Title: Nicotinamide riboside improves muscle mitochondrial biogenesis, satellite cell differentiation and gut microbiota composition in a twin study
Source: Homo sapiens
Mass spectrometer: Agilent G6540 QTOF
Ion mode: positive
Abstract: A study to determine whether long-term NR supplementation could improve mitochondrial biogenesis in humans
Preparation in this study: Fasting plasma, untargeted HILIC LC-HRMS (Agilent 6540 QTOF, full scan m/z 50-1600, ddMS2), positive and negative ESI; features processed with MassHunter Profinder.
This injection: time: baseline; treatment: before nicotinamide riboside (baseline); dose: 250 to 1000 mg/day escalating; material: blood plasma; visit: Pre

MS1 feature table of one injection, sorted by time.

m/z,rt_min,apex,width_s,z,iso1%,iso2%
601.469,4.48,4.8e2,15,-,-,-
96.923,4.48,4.7e2,6,-,-,-
263.139,4.49,1.1e3,3,-,-,-
225.125,4.49,8.2e2,3,-,-,-
428.337,4.49,6.7e2,24,-,-,-
272.234,4.49,5.1e2,9,-,-,-
89.061,4.49,4.0e2,3,-,-,-
243.132,4.49,3.8e2,7,-,-,-
142.097,4.50,7.8e2,31,-,-,-
707.491,4.50,7.2e2,12,-,-,-
336.319,4.51,7.6e2,8,-,-,-
153.139,4.51,3.8e2,6,-,-,-
202.118,4.52,1.2e3,5,-,-,-
658.513,4.52,6.9e2,12,-,-,-
176.011,4.53,1.4e3,4,-,-,-
182.093,4.53,6.6e2,3,-,-,-
336.311,4.53,5.7e2,5,-,-,-
422.347,4.53,5.1e2,8,-,-,-
295.210,4.53,4.5e2,7,-,-,-
195.186,4.53,4.1e2,20,-,-,-
160.037,4.54,2.1e3,4,-,-,-
196.109,4.54,1.2e3,4,-,-,-
275.104,4.54,1.1e3,2,-,-,-
386.125,4.54,5.0e2,11,-,-,-
484.409,4.54,3.9e2,4,-,-,-
157.170,4.54,3.8e2,12,-,-,-
794.547,4.55,9.0e2,6,1,51,-
222.112,4.55,8.4e2,13,-,-,-
312.157,4.55,4.7e2,4,-,-,-
145.985,4.55,4.6e2,15,-,-,-
394.163,4.56,6.3e2,6,-,-,-
237.231,4.56,4.8e2,10,-,-,-
679.514,4.56,4.8e2,7,-,-,-
469.437,4.56,4.1e2,4,-,-,-
391.284,4.57,1.6e3,32,1,32,-
308.294,4.57,1.2e3,17,-,-,-
354.337,4.57,4.1e2,8,-,-,-
372.275,4.57,3.8e2,4,-,-,-
212.146,4.58,9.0e2,17,-,-,-
227.176,4.58,8.8e2,10,-,-,-
391.344,4.58,5.7e2,11,-,-,-
176.141,4.58,5.2e2,7,-,-,-
224.129,4.59,1.5e3,18,-,-,-
193.142,4.59,6.1e2,19,-,-,-
90.935,4.59,4.6e2,26,-,-,-
158.068,4.60,1.8e3,10,-,-,-
243.206,4.60,5.1e2,25,-,-,-
428.384,4.60,5.0e2,9,-,-,-
430.162,4.60,4.5e2,29,-,-,-
675.676,4.60,4.5e2,5,-,-,-
435.324,4.60,4.2e2,7,-,-,-
223.157,4.60,3.9e2,10,-,-,-
186.124,4.61,4.4e2,7,-,-,-
120.080,4.61,4.2e2,3,-,-,-
359.124,4.62,8.7e2,12,-,-,-
109.076,4.62,5.4e2,7,-,-,-
59.060,4.62,4.7e2,7,-,-,-
243.136,4.62,4.1e2,6,-,-,-
180.049,4.63,7.7e2,10,-,-,-
130.049,4.63,6.3e2,4,-,-,-
226.178,4.63,6.1e2,6,-,-,-
322.283,4.63,5.3e2,7,-,-,-
378.327,4.63,4.8e2,7,-,-,-
707.494,4.64,9.6e2,8,1,46,-
565.566,4.64,7.2e2,6,-,-,-
336.309,4.64,7.2e2,2,-,-,-
210.161,4.64,5.2e2,13,-,-,-
150.112,4.64,4.2e2,7,-,-,-
103.955,4.65,2.1e3,23,-,-,-
139.123,4.65,1.2e3,8,-,-,-
241.156,4.65,7.7e2,10,-,-,-
333.300,4.65,7.1e2,4,-,-,-
146.081,4.65,4.1e2,6,-,-,-
80.947,4.67,1.0e3,2,-,-,-
413.267,4.68,8.5e2,4,-,-,-
406.330,4.68,6.9e2,5,-,-,-
559.516,4.68,5.4e2,4,-,-,-
360.326,4.68,4.3e2,2,-,-,-
160.036,4.69,8.3e2,3,-,-,-
385.291,4.69,6.2e2,7,-,-,-
1383.240,4.69,6.0e2,5,-,-,-
1247.260,4.69,5.4e2,9,-,-,-
501.377,4.69,3.8e2,7,-,-,-
975.813,4.70,1.0e3,11,-,-,-
487.358,4.70,7.9e2,9,-,-,-
413.322,4.70,6.2e2,7,-,-,-
1077.288,4.71,5.8e2,10,-,-,-
1349.236,4.71,5.1e2,8,-,-,-
575.410,4.71,5.1e2,4,-,-,-
304.100,4.72,1.8e3,4,-,-,-
443.332,4.72,1.2e3,9,-,-,-
736.853,4.72,5.8e2,7,-,-,-
150.077,4.72,4.6e2,4,-,-,-
77.069,4.72,4.0e2,7,-,-,-
92.981,4.72,3.8e2,6,-,-,-
1587.693,4.73,8.5e2,9,-,-,-
1043.295,4.73,5.8e2,8,-,-,-
1451.211,4.73,5.3e2,7,-,-,-
212.139,4.73,5.3e2,5,-,-,-
65.605,4.73,5.0e2,7,-,-,-
473.343,4.73,3.9e2,4,-,-,-
976.815,4.73,3.9e2,9,-,-,-
295.941,4.74,7.8e2,4,-,-,-
369.295,4.74,7.1e2,8,-,-,-
54.923,4.74,5.4e2,7,-,-,-
132.003,4.76,2.2e3,7,-,-,-
1552.701,4.76,9.5e2,8,1,43,-
65.019,4.76,9.3e2,8,-,-,-
1348.730,4.76,9.0e2,5,-,-,-
804.840,4.76,7.9e2,10,-,-,-
1213.263,4.76,6.8e2,8,-,-,-
1553.197,4.76,5.0e2,6,-,-,-
1485.206,4.76,4.8e2,9,2,103,-
89.288,4.76,4.3e2,5,-,-,-
1586.692,4.77,2.3e3,9,-,-,-
1518.704,4.77,2.3e3,9,1,32,-
1008.798,4.77,1.5e3,6,-,-,-
1416.723,4.77,1.4e3,8,-,-,-
429.316,4.77,7.0e2,7,-,-,-
531.384,4.77,6.5e2,7,-,-,-
1587.193,4.77,5.5e2,5,-,-,-
65.768,4.77,3.8e2,5,-,-,-
399.307,4.78,1.3e3,9,1,30,-
1348.741,4.78,1.2e3,9,-,-,-
940.815,4.78,1.1e3,9,2,58,-
1484.705,4.78,1.1e3,9,1,47,-
355.281,4.78,1.0e3,7,-,-,-
261.130,4.78,4.8e2,6,-,-,-
341.266,4.78,4.0e2,13,-,-,-
873.323,4.78,3.9e2,4,-,-,-
217.105,4.79,1.9e3,7,-,-,-
1212.760,4.79,1.4e3,8,-,-,-
1144.774,4.79,1.2e3,9,-,-,-
1009.304,4.79,6.1e2,4,-,-,-
1281.251,4.79,6.0e2,7,-,-,-
1383.224,4.79,4.9e2,7,2,158,-
1145.277,4.79,4.7e2,9,-,-,-
140.068,4.80,1.6e3,15,-,-,-
872.829,4.80,1.0e3,9,-,-,-
290.160,4.80,6.1e2,5,-,-,-
1111.286,4.80,5.6e2,10,2,167,-
975.312,4.80,5.3e2,6,-,-,-
1519.205,4.80,5.3e2,8,-,-,-
1315.246,4.80,5.1e2,8,2,187,-
1417.219,4.80,5.1e2,6,2,88,-
215.124,4.80,4.7e2,6,-,-,-
406.327,4.82,7.3e2,18,-,-,-
1288.747,4.82,5.1e2,7,-,-,-
1179.273,4.83,5.3e2,6,-,-,-
1356.730,4.83,4.0e2,4,-,-,-
541.445,4.83,4.0e2,7,-,-,-
311.255,4.83,3.9e2,4,-,-,-
173.079,4.84,2.3e3,13,-,-,-
138.055,4.84,1.1e3,12,-,-,-
1168.743,4.84,7.7e2,10,-,-,-
1236.737,4.84,6.7e2,5,-,-,-
204.123,4.84,5.9e2,6,-,-,-
226.161,4.84,5.2e2,4,-,-,-
1440.684,4.84,5.1e2,2,-,-,-
1576.676,4.84,4.4e2,3,-,-,-
923.008,4.84,3.8e2,4,-,-,-
146.980,4.85,2.2e3,15,-,-,-
161.128,4.85,2.0e3,5,-,-,-
483.408,4.85,7.3e2,15,-,-,-
142.098,4.85,5.9e2,9,-,-,-
212.148,4.85,5.6e2,4,-,-,-
156.113,4.85,5.3e2,7,-,-,-
259.154,4.85,5.0e2,6,-,-,-
1372.713,4.85,4.3e2,4,-,-,-
195.186,4.85,4.2e2,5,-,-,-
141.069,4.85,4.1e2,4,-,-,-
255.097,4.86,8.6e2,2,-,-,-
126.103,4.86,8.1e2,4,-,-,-
1032.771,4.86,8.0e2,9,-,-,-
1152.774,4.86,5.3e2,6,-,-,-
122.054,4.86,5.2e2,9,-,-,-
1084.785,4.86,4.3e2,9,-,-,-
139.051,4.86,4.0e2,11,-,-,-
250.177,4.87,1.1e3,7,-,-,-
760.822,4.87,7.9e2,12,1,23,-
1100.758,4.87,6.8e2,6,-,-,-
676.868,4.87,5.2e2,5,-,-,-
226.190,4.87,5.1e2,4,-,-,-
1304.722,4.87,4.8e2,7,-,-,-
166.085,4.87,4.1e2,6,-,-,-
1034.763,4.87,3.8e2,7,-,-,-
608.876,4.88,1.6e3,9,-,-,-
540.889,4.88,8.4e2,12,-,-,-
685.432,4.88,6.6e2,10,-,-,-
1016.802,4.88,5.5e2,6,-,-,-
472.901,4.88,3.8e2,9,-,-,-
329.999,4.89,1.6e3,2,-,-,-
533.960,4.89,1.2e3,3,-,-,-
397.984,4.89,8.6e2,2,-,-,-
601.947,4.89,7.7e2,2,-,-,-
669.936,4.89,6.4e2,2,-,-,-
941.885,4.89,4.9e2,2,-,-,-
194.022,4.90,1.9e3,3,-,-,-
133.032,4.90,1.5e3,2,-,-,-
144.102,4.90,1.3e3,5,-,-,-
